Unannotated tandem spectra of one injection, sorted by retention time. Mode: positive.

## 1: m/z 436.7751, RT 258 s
LARGE: [149.0591 209.0796 177.0533 181.0862 181.0494 153.0902 121.0643 167.0701]
MEDIUM: [208.0734 125.0586]

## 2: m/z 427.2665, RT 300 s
LARGE: [427.2675]
MEDIUM: [425.2467]
SMALL: [367.1779 349.1767]

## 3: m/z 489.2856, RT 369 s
LARGE: [489.2827 487.2668]
SMALL: [487.1906 183.0636]

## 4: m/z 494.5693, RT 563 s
LARGE: [494.5653]

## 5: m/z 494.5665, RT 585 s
LARGE: [494.5658]
SMALL: [362.1926]

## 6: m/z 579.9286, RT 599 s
LARGE: [173.1538]

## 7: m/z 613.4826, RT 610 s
LARGE: [611.4249 611.9254]
SMALL: [613.4816]

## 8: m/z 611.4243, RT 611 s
LARGE: [611.4220 611.9238]

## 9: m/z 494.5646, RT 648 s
LARGE: [494.5662]

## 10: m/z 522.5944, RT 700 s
LARGE: [522.5975]
SMALL: [522.5163]

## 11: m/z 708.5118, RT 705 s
LARGE: [607.3915 663.4534 551.3275 495.2657 608.3919 664.4572 552.3345]
MEDIUM: [496.2681 665.4598 439.2009]

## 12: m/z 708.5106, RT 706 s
LARGE: [607.3907 551.3286 663.4542 495.2659 664.4562 608.3949 552.3336]
MEDIUM: [496.2707 439.2025]
SMALL: [665.4602]

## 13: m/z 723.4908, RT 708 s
LARGE: [685.4345 686.4363 607.3897]
MEDIUM: [663.4548 551.3282 495.2671 664.4559]
SMALL: [608.3990 552.3271 496.2692]

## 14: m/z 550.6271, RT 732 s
LARGE: [550.6277]

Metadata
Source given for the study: food metagenome
Instrument: maXis
Preparation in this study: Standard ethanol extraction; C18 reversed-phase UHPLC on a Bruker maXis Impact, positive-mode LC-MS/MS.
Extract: ethanol
Material: 19 Molasses
Method: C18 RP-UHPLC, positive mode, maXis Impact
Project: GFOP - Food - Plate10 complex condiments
